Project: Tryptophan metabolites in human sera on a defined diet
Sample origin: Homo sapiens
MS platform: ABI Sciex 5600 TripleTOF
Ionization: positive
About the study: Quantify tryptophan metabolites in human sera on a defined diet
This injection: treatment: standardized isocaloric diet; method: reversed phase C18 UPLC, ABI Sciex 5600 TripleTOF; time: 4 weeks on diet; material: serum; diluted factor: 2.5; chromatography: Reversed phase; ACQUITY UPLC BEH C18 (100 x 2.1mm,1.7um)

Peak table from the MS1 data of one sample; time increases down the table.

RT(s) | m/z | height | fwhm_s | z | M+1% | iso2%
612 | 155.122 | 6.9e2 | 9 | - | - | -
612 | 355.251 | 4.0e2 | 9 | - | - | -
612 | 267.153 | 2.9e2 | 23 | - | - | -
612 | 171.118 | 2.7e2 | 21 | - | - | -
612 | 305.194 | 1.6e2 | 18 | - | - | -
612 | 210.136 | 1.5e2 | 14 | - | - | -
612 | 234.008 | 1.3e2 | 57 | - | - | -
612 | 327.119 | 1.1e2 | 34 | - | - | -
612 | 67.033 | 1.1e2 | 60 | - | - | -
612 | 110.018 | 7.8e1 | 14 | - | - | -
612 | 395.380 | 7.5e1 | 39 | - | - | -
614 | 331.251 | 3.3e2 | 7 | - | - | -
614 | 267.189 | 2.5e2 | 14 | - | - | -
614 | 477.361 | 2.3e2 | 11 | - | - | -
614 | 172.012 | 1.7e2 | 18 | - | - | -
614 | 140.083 | 1.6e2 | 57 | - | - | -
614 | 163.128 | 1.5e2 | 53 | - | - | -
614 | 131.980 | 1.5e2 | 14 | - | - | -
614 | 110.970 | 1.5e2 | 34 | - | - | -
614 | 140.001 | 1.5e2 | 25 | - | - | -
614 | 99.052 | 1.4e2 | 25 | - | - | -
614 | 125.997 | 1.1e2 | 32 | - | - | -
614 | 219.125 | 8.3e1 | 14 | - | - | -
616 | 464.343 | 1.0e2 | 16 | - | - | -
616 | 277.175 | 1.0e2 | 14 | - | - | -
616 | 339.306 | 8.8e1 | 30 | - | - | -
616 | 138.001 | 8.6e1 | 28 | - | - | -
616 | 171.015 | 6.6e1 | 34 | - | - | -
621 | 295.186 | 9.7e2 | 18 | 1 | 23 | -
621 | 315.171 | 8.8e2 | 11 | - | - | -
621 | 255.188 | 7.0e2 | 21 | - | - | -
621 | 273.201 | 6.4e2 | 25 | - | - | -
621 | 248.190 | 4.9e2 | 9 | - | - | -
621 | 293.171 | 1.7e2 | 21 | - | - | -
621 | 169.103 | 1.5e2 | 44 | - | - | -
621 | 349.225 | 1.3e2 | 51 | - | - | -
621 | 83.946 | 7.4e1 | 18 | - | - | -
623 | 237.137 | 1.2e3 | 12 | - | - | -
623 | 129.066 | 2.8e2 | 16 | - | - | -
623 | 123.092 | 1.6e2 | 64 | - | - | -
626 | 213.170 | 1.1e3 | 12 | - | - | -
626 | 215.151 | 1.0e3 | 12 | - | - | -
626 | 95.093 | 6.7e2 | 12 | - | - | -
626 | 393.324 | 6.2e2 | 28 | - | - | -
626 | 373.266 | 4.8e2 | 21 | - | - | -
626 | 259.268 | 4.3e2 | 14 | - | - | -
626 | 330.304 | 3.6e2 | 18 | - | - | -
626 | 137.146 | 2.8e2 | 14 | - | - | -
626 | 298.168 | 2.5e2 | 14 | - | - | -
626 | 213.532 | 2.4e2 | 9 | - | - | -
626 | 81.076 | 2.3e2 | 14 | - | - | -
626 | 119.096 | 1.8e2 | 16 | - | - | -
626 | 126.581 | 1.7e2 | 9 | - | - | -
626 | 151.162 | 1.6e2 | 9 | - | - | -
626 | 99.089 | 1.3e2 | 23 | - | - | -
626 | 105.079 | 1.2e2 | 30 | - | - | -
626 | 97.073 | 1.2e2 | 23 | - | - | -
626 | 85.071 | 9.3e1 | 12 | - | - | -
628 | 253.220 | 6.9e2 | 7 | - | - | -
628 | 151.090 | 6.3e2 | 9 | - | - | -
628 | 247.160 | 5.0e2 | 9 | - | - | -
628 | 275.204 | 4.3e2 | 12 | - | - | -
628 | 265.173 | 3.7e2 | 14 | - | - | -
628 | 199.116 | 1.8e2 | 21 | - | - | -
628 | 133.113 | 1.8e2 | 14 | - | - | -
628 | 341.198 | 1.7e2 | 23 | - | - | -
628 | 263.157 | 1.5e2 | 18 | - | - | -
628 | 181.949 | 1.2e2 | 18 | - | - | -
630 | 309.205 | 5.2e2 | 9 | - | - | -
630 | 230.201 | 5.1e2 | 14 | - | - | -
630 | 360.284 | 3.1e2 | 11 | - | - | -
630 | 299.174 | 3.0e2 | 46 | - | - | -
630 | 308.252 | 2.2e2 | 14 | - | - | -
630 | 235.195 | 2.0e2 | 39 | - | - | -
630 | 283.188 | 1.5e2 | 21 | - | - | -
630 | 251.192 | 1.2e2 | 18 | - | - | -
630 | 329.281 | 8.2e1 | 14 | - | - | -
633 | 172.151 | 5.6e2 | 7 | - | - | -
633 | 239.116 | 3.9e2 | 21 | - | - | -
633 | 130.062 | 3.4e2 | 28 | - | - | -
633 | 150.142 | 2.7e2 | 9 | - | - | -
633 | 336.169 | 2.2e2 | 9 | - | - | -
633 | 299.222 | 2.1e2 | 18 | - | - | -
633 | 163.091 | 1.9e2 | 30 | - | - | -
633 | 262.889 | 1.9e2 | 23 | - | - | -
633 | 129.081 | 1.8e2 | 14 | - | - | -
633 | 317.248 | 1.7e2 | 25 | - | - | -
633 | 355.153 | 1.5e2 | 44 | - | - | -
633 | 103.965 | 1.4e2 | 78 | - | - | -
633 | 113.045 | 1.1e2 | 28 | - | - | -
635 | 291.062 | 1.3e3 | 9 | - | - | -
635 | 326.075 | 9.0e2 | 9 | - | - | -
635 | 165.109 | 1.9e2 | 14 | - | - | -
637 | 209.178 | 2.8e2 | 32 | - | - | -
637 | 335.263 | 2.2e2 | 21 | - | - | -
637 | 223.157 | 1.9e2 | 16 | - | - | -
637 | 182.982 | 1.1e2 | 16 | - | - | -
637 | 167.087 | 1.1e2 | 28 | - | - | -
637 | 133.942 | 1.0e2 | 16 | - | - | -
637 | 339.221 | 9.4e1 | 23 | - | - | -
637 | 160.980 | 6.2e1 | 16 | - | - | -
639 | 279.192 | 4.3e2 | 14 | - | - | -
639 | 275.071 | 2.9e2 | 14 | - | - | -
639 | 171.164 | 1.4e2 | 37 | - | - | -
639 | 195.122 | 1.2e2 | 14 | - | - | -
639 | 225.174 | 9.3e1 | 14 | - | - | -
642 | 301.237 | 1.2e3 | 9 | - | - | -
642 | 339.306 | 8.8e2 | 14 | - | - | -
642 | 122.107 | 7.5e2 | 83 | - | - | -
642 | 217.130 | 7.5e2 | 18 | - | - | -
642 | 248.190 | 7.1e2 | 11 | 1 | 21 | -
642 | 126.975 | 6.2e2 | 7 | - | - | -
642 | 100.965 | 4.5e2 | 18 | - | - | -
642 | 417.298 | 4.2e2 | 23 | - | - | -
642 | 413.318 | 4.1e2 | 18 | - | - | -
642 | 118.097 | 3.9e2 | 21 | - | - | -
642 | 173.097 | 3.6e2 | 21 | - | - | -
642 | 325.241 | 3.4e2 | 21 | - | - | -
642 | 124.098 | 3.4e2 | 60 | - | - | -
642 | 321.207 | 3.3e2 | 9 | - | - | -
642 | 220.206 | 3.0e2 | 39 | - | - | -
642 | 234.122 | 2.7e2 | 18 | - | - | -
642 | 239.265 | 2.4e2 | 9 | - | - | -
642 | 195.159 | 2.2e2 | 14 | - | - | -
642 | 241.279 | 2.2e2 | 74 | - | - | -
642 | 149.107 | 2.0e2 | 53 | - | - | -
642 | 270.311 | 1.9e2 | 30 | - | - | -
642 | 167.934 | 1.7e2 | 16 | - | - | -
642 | 161.028 | 1.6e2 | 21 | - | - | -
642 | 101.973 | 1.5e2 | 21 | - | - | -
642 | 116.984 | 1.5e2 | 32 | - | - | -
642 | 110.020 | 1.4e2 | 11 | - | - | -
642 | 178.141 | 1.4e2 | 14 | - | - | -
642 | 315.172 | 1.4e2 | 9 | - | - | -
642 | 144.116 | 1.3e2 | 74 | - | - | -
642 | 158.134 | 1.2e2 | 14 | - | - | -
642 | 200.094 | 1.2e2 | 28 | - | - | -
642 | 199.190 | 1.2e2 | 9 | - | - | -
642 | 230.172 | 1.2e2 | 34 | - | - | -
642 | 381.326 | 1.1e2 | 9 | - | - | -
642 | 265.213 | 1.0e2 | 18 | - | - | -
644 | 352.235 | 1.2e3 | 7 | - | - | -
644 | 155.122 | 1.1e3 | 16 | - | - | -
644 | 306.240 | 5.8e2 | 14 | - | - | -
644 | 399.304 | 2.5e2 | 16 | - | - | -
644 | 209.175 | 1.9e2 | 25 | - | - | -
644 | 383.343 | 1.9e2 | 18 | - | - | -
644 | 284.257 | 1.7e2 | 21 | - | - | -
644 | 197.140 | 1.2e2 | 28 | - | - | -
649 | 153.106 | 6.3e2 | 12 | - | - | -
649 | 107.094 | 5.7e2 | 7 | - | - | -
649 | 143.120 | 4.4e2 | 7 | - | - | -
649 | 135.094 | 4.4e2 | 16 | - | - | -
649 | 261.141 | 3.6e2 | 30 | - | - | -
651 | 383.251 | 5.4e2 | 18 | - | - | -
651 | 395.254 | 1.6e2 | 30 | - | - | -
651 | 413.269 | 1.3e2 | 25 | - | - | -
656 | 239.116 | 3.1e2 | 25 | - | - | -
656 | 316.176 | 2.4e2 | 21 | - | - | -
656 | 241.134 | 1.9e2 | 16 | - | - | -
656 | 209.138 | 1.2e2 | 16 | - | - | -
656 | 268.132 | 1.2e2 | 41 | - | - | -
660 | 397.354 | 1.1e3 | 11 | - | - | -
660 | 279.191 | 6.3e2 | 16 | - | - | -
660 | 397.268 | 4.7e2 | 9 | - | - | -
660 | 329.238 | 4.0e2 | 14 | - | - | -
660 | 373.266 | 3.8e2 | 11 | - | - | -
660 | 237.137 | 3.4e2 | 16 | - | - | -
660 | 97.973 | 2.7e2 | 21 | - | - | -
660 | 294.278 | 1.8e2 | 23 | - | - | -
660 | 227.153 | 1.7e2 | 11 | - | - | -
660 | 349.229 | 1.3e2 | 28 | - | - | -
660 | 252.185 | 1.1e2 | 18 | - | - | -
660 | 336.169 | 1.1e2 | 23 | - | - | -
660 | 157.100 | 1.0e2 | 23 | - | - | -
660 | 140.107 | 9.9e1 | 53 | - | - | -
660 | 73.949 | 6.9e1 | 32 | - | - | -
662 | 236.189 | 1.3e3 | 21 | - | - | -
662 | 455.283 | 6.2e2 | 7 | - | - | -
662 | 126.975 | 5.1e2 | 14 | - | - | -
662 | 145.944 | 4.2e2 | 23 | - | - | -
662 | 147.129 | 2.2e2 | 14 | - | - | -
662 | 309.169 | 2.1e2 | 16 | - | - | -
662 | 117.969 | 1.9e2 | 16 | - | - | -
662 | 249.140 | 1.7e2 | 14 | - | - | -
662 | 234.008 | 1.4e2 | 18 | - | - | -
662 | 425.266 | 1.3e2 | 18 | - | - | -
662 | 163.128 | 1.3e2 | 21 | - | - | -
662 | 151.126 | 1.2e2 | 32 | - | - | -
662 | 141.004 | 1.2e2 | 21 | - | - | -
662 | 110.019 | 1.2e2 | 16 | - | - | -
662 | 123.127 | 1.1e2 | 12 | - | - | -
662 | 111.090 | 1.1e2 | 23 | - | - | -
662 | 84.952 | 1.0e2 | 16 | - | - | -
662 | 281.171 | 8.9e1 | 46 | - | - | -
662 | 225.175 | 8.0e1 | 14 | - | - | -
662 | 110.969 | 7.8e1 | 18 | - | - | -
665 | 275.217 | 1.3e3 | 9 | 1 | 22 | -
665 | 199.154 | 8.6e2 | 12 | - | - | -
665 | 355.306 | 7.0e2 | 18 | - | - | -
665 | 313.178 | 6.6e2 | 11 | - | - | -
665 | 153.143 | 3.1e2 | 9 | - | - | -
665 | 135.130 | 1.9e2 | 16 | - | - | -
665 | 220.202 | 1.8e2 | 14 | - | - | -
665 | 129.081 | 1.1e2 | 21 | - | - | -
665 | 414.320 | 9.0e1 | 18 | - | - | -
665 | 144.115 | 7.9e1 | 18 | - | - | -
665 | 381.236 | 7.0e1 | 14 | - | - | -
667 | 299.269 | 1.1e3 | 14 | - | - | -
667 | 359.298 | 1.0e3 | 16 | - | - | -
667 | 155.122 | 8.2e2 | 12 | - | - | -
667 | 172.151 | 7.5e2 | 12 | - | - | -
667 | 250.206 | 6.2e2 | 16 | - | - | -
667 | 194.137 | 5.8e2 | 16 | - | - | -
667 | 383.253 | 5.3e2 | 7 | - | - | -
667 | 278.205 | 4.6e2 | 23 | - | - | -
667 | 188.147 | 4.4e2 | 9 | - | - | -
667 | 210.133 | 3.9e2 | 16 | - | - | -
667 | 342.230 | 3.6e2 | 18 | - | - | -
667 | 195.933 | 3.3e2 | 23 | - | - | -
667 | 186.976 | 3.2e2 | 18 | - | - | -
667 | 109.111 | 3.1e2 | 16 | - | - | -
667 | 302.233 | 3.0e2 | 7 | - | - | -
667 | 141.972 | 2.9e2 | 18 | - | - | -
667 | 236.965 | 2.9e2 | 18 | - | - | -
667 | 190.953 | 2.5e2 | 21 | - | - | -
667 | 170.136 | 2.4e2 | 14 | - | - | -
667 | 222.172 | 2.3e2 | 21 | - | - | -
667 | 135.093 | 2.3e2 | 12 | - | - | -
667 | 344.284 | 2.2e2 | 23 | - | - | -
667 | 169.103 | 2.2e2 | 18 | - | - | -
667 | 281.206 | 2.1e2 | 21 | - | - | -
667 | 159.979 | 2.0e2 | 18 | - | - | -
667 | 326.271 | 1.9e2 | 37 | - | - | -
667 | 142.137 | 1.5e2 | 14 | - | - | -
667 | 274.304 | 1.4e2 | 21 | - | - | -
667 | 157.982 | 1.3e2 | 23 | - | - | -
667 | 128.982 | 1.3e2 | 25 | - | - | -
667 | 137.110 | 1.2e2 | 14 | - | - | -
667 | 251.156 | 1.2e2 | 18 | - | - | -
667 | 427.369 | 1.1e2 | 18 | - | - | -
667 | 138.992 | 1.1e2 | 23 | - | - | -
667 | 311.222 | 1.0e2 | 21 | - | - | -
667 | 218.128 | 9.7e1 | 16 | - | - | -
667 | 237.135 | 8.5e1 | 23 | - | - | -
667 | 144.079 | 8.3e1 | 23 | - | - | -
667 | 125.997 | 7.8e1 | 28 | - | - | -
667 | 261.177 | 6.9e1 | 23 | - | - | -
667 | 269.278 | 6.8e1 | 18 | - | - | -
667 | 99.957 | 6.7e1 | 21 | - | - | -
669 | 112.966 | 1.3e3 | 23 | - | - | -
669 | 336.291 | 9.1e2 | 14 | - | - | -
669 | 98.969 | 8.1e2 | 21 | - | - | -
669 | 117.945 | 7.5e2 | 23 | - | - | -
669 | 192.159 | 4.1e2 | 7 | - | - | -
669 | 124.098 | 3.5e2 | 23 | - | - | -
669 | 185.136 | 3.5e2 | 14 | - | - | -
669 | 240.223 | 2.7e2 | 21 | - | - | -
669 | 55.937 | 2.5e2 | 62 | - | - | -
669 | 299.215 | 2.4e2 | 16 | - | - | -
669 | 72.942 | 2.4e2 | 57 | - | - | -
669 | 299.174 | 2.3e2 | 46 | - | - | -
669 | 237.173 | 2.2e2 | 18 | - | - | -
669 | 223.193 | 1.9e2 | 18 | - | - | -
669 | 234.117 | 1.6e2 | 25 | - | - | -
669 | 145.969 | 1.2e2 | 23 | - | - | -
669 | 253.209 | 1.2e2 | 18 | - | - | -
669 | 122.975 | 1.2e2 | 64 | - | - | -
669 | 84.050 | 1.1e2 | 18 | - | - | -
669 | 100.084 | 8.3e1 | 39 | - | - | -
669 | 225.983 | 6.8e1 | 21 | - | - | -
669 | 56.015 | 6.6e1 | 25 | - | - | -
672 | 262.205 | 4.0e2 | 14 | - | - | -
674 | 203.074 | 8.7e1 | 25 | - | - | -
679 | 207.160 | 4.2e2 | 14 | - | - | -
679 | 265.172 | 3.8e2 | 7 | - | - | -
679 | 275.156 | 2.1e2 | 7 | - | - | -
679 | 258.130 | 7.8e1 | 23 | - | - | -
683 | 367.341 | 1.3e3 | 18 | 1 | 28 | -
683 | 389.297 | 6.3e2 | 21 | - | - | -
683 | 343.249 | 6.0e2 | 12 | - | - | -
683 | 199.154 | 3.9e2 | 14 | - | - | -
683 | 139.125 | 2.7e2 | 18 | - | - | -
683 | 384.344 | 1.8e2 | 71 | - | - | -
683 | 347.293 | 1.0e2 | 18 | - | - | -
683 | 267.152 | 7.9e1 | 41 | - | - | -
688 | 126.974 | 5.3e2 | 37 | - | - | -
688 | 433.329 | 5.1e2 | 21 | - | - | -
688 | 353.237 | 4.5e2 | 11 | - | - | -
688 | 195.933 | 3.1e2 | 25 | - | - | -
688 | 305.194 | 2.4e2 | 80 | - | - | -
688 | 328.287 | 1.8e2 | 34 | - | - | -
688 | 135.093 | 1.8e2 | 28 | - | - | -
688 | 90.514 | 1.8e2 | 23 | - | - | -
688 | 153.106 | 1.8e2 | 21 | - | - | -
688 | 195.126 | 1.6e2 | 21 | - | - | -
688 | 94.072 | 1.3e2 | 32 | - | - | -
688 | 252.188 | 1.2e2 | 25 | - | - | -
688 | 227.189 | 1.1e2 | 18 | - | - | -
688 | 129.065 | 1.1e2 | 28 | - | - | -
688 | 61.011 | 1.1e2 | 41 | - | - | -
688 | 161.149 | 1.1e2 | 21 | - | - | -
688 | 195.158 | 1.0e2 | 9 | - | - | -
688 | 367.216 | 1.0e2 | 21 | - | - | -
688 | 182.981 | 9.6e1 | 32 | - | - | -
688 | 123.109 | 8.4e1 | 34 | - | - | -
688 | 221.139 | 8.3e1 | 18 | - | - | -
688 | 91.512 | 8.1e1 | 23 | - | - | -
690 | 130.978 | 1.2e3 | 23 | 1 | 10 | -
690 | 336.292 | 9.4e2 | 18 | - | - | -
690 | 124.976 | 8.1e2 | 37 | - | - | -
690 | 387.283 | 6.9e2 | 14 | - | - | -
690 | 89.947 | 5.8e2 | 25 | - | - | -
690 | 296.293 | 5.5e2 | 18 | 1 | 27 | -
690 | 115.974 | 4.9e2 | 39 | - | - | -
690 | 128.964 | 4.0e2 | 25 | - | - | -
690 | 136.075 | 3.5e2 | 21 | - | - | -
690 | 186.976 | 3.5e2 | 23 | - | - | -
690 | 100.965 | 3.2e2 | 21 | - | - | -
690 | 136.124 | 3.2e2 | 11 | - | - | -
690 | 309.205 | 3.1e2 | 18 | - | - | -
690 | 195.122 | 2.9e2 | 30 | - | - | -
690 | 123.065 | 2.9e2 | 11 | - | - | -
690 | 97.963 | 2.8e2 | 21 | - | - | -
690 | 269.206 | 2.7e2 | 18 | - | - | -
690 | 140.083 | 2.4e2 | 23 | - | - | -
690 | 271.184 | 2.1e2 | 32 | - | - | -
690 | 186.170 | 1.9e2 | 18 | - | - | -
690 | 147.128 | 1.8e2 | 14 | - | - | -
690 | 103.964 | 1.2e2 | 37 | - | - | -
690 | 137.110 | 1.0e2 | 30 | - | - | -
692 | 221.179 | 1.0e3 | 9 | - | - | -
692 | 256.220 | 6.9e2 | 16 | - | - | -
692 | 427.285 | 6.6e2 | 11 | - | - | -
692 | 145.944 | 5.3e2 | 25 | - | - | -
692 | 267.189 | 1.9e2 | 23 | - | - | -
692 | 209.176 | 1.3e2 | 37 | - | - | -
692 | 268.136 | 1.1e2 | 41 | - | - | -
692 | 223.122 | 1.1e2 | 23 | - | - | -
692 | 127.051 | 1.1e2 | 30 | - | - | -
692 | 381.323 | 8.4e1 | 14 | - | - | -
692 | 113.044 | 8.1e1 | 60 | - | - | -
695 | 143.973 | 3.4e2 | 21 | - | - | -
695 | 234.117 | 3.3e2 | 14 | - | - | -
695 | 275.215 | 2.5e2 | 32 | - | - | -
695 | 142.980 | 2.4e2 | 21 | - | - | -
695 | 279.264 | 1.6e2 | 16 | - | - | -
695 | 143.121 | 1.5e2 | 21 | - | - | -
695 | 123.128 | 1.5e2 | 25 | - | - | -
695 | 56.968 | 1.2e2 | 21 | - | - | -
697 | 356.324 | 1.3e3 | 7 | - | - | -
697 | 297.203 | 6.2e2 | 11 | - | - | -
697 | 323.185 | 6.0e2 | 14 | - | - | -
697 | 403.279 | 2.9e2 | 14 | - | - | -
697 | 477.362 | 2.6e2 | 18 | - | - | -
697 | 393.275 | 1.9e2 | 11 | - | - | -
697 | 223.159 | 1.7e2 | 30 | - | - | -
697 | 187.079 | 1.3e2 | 41 | - | - | -
697 | 145.968 | 1.1e2 | 44 | - | - | -
699 | 392.329 | 8.3e2 | 23 | - | - | -
699 | 332.257 | 6.3e2 | 12 | - | - | -
699 | 126.971 | 4.1e2 | 14 | - | - | -
699 | 208.967 | 4.1e2 | 21 | - | - | -
699 | 109.111 | 3.6e2 | 12 | - | - | -
699 | 383.341 | 3.3e2 | 32 | - | - | -
699 | 99.977 | 2.4e2 | 25 | - | - | -
699 | 149.108 | 2.1e2 | 18 | - | - | -
699 | 101.972 | 2.0e2 | 23 | - | - | -
699 | 95.093 | 1.7e2 | 32 | - | - | -
699 | 167.934 | 1.7e2 | 21 | - | - | -
699 | 140.002 | 1.6e2 | 28 | - | - | -
699 | 99.957 | 1.5e2 | 23 | - | - | -
699 | 368.290 | 1.1e2 | 16 | - | - | -
699 | 163.128 | 8.0e1 | 14 | - | - | -
699 | 101.068 | 6.2e1 | 25 | - | - | -
702 | 175.166 | 1.2e3 | 14 | 1 | 15 | -
702 | 441.303 | 8.3e2 | 12 | - | - | -
702 | 153.143 | 2.4e2 | 23 | - | - | -
702 | 455.371 | 2.2e2 | 18 | - | - | -
702 | 353.361 | 1.6e2 | 18 | - | - | -
702 | 135.130 | 1.5e2 | 14 | - | - | -
702 | 395.379 | 1.3e2 | 23 | - | - | -
702 | 327.120 | 8.6e1 | 21 | - | - | -
704 | 266.204 | 9.5e2 | 9 | - | - | -
704 | 251.154 | 8.1e2 | 9 | - | - | -
704 | 212.191 | 6.9e2 | 14 | - | - | -
704 | 244.217 | 4.9e2 | 12 | - | - | -
704 | 97.110 | 1.1e2 | 9 | - | - | -
706 | 333.267 | 1.3e3 | 9 | - | - | -
706 | 389.288 | 3.5e2 | 18 | - | - | -
706 | 326.272 | 1.9e2 | 30 | - | - | -
706 | 278.280 | 1.2e2 | 18 | - | - | -
706 | 91.513 | 8.6e1 | 21 | - | - | -
708 | 270.237 | 9.7e2 | 11 | - | - | -
708 | 235.196 | 7.7e2 | 9 | - | - | -
708 | 381.358 | 7.2e2 | 30 | - | - | -
708 | 369.234 | 6.7e2 | 21 | - | - | -
708 | 172.151 | 6.4e2 | 23 | - | - | -
708 | 155.122 | 5.2e2 | 9 | - | - | -
708 | 329.235 | 4.7e2 | 18 | - | - | -
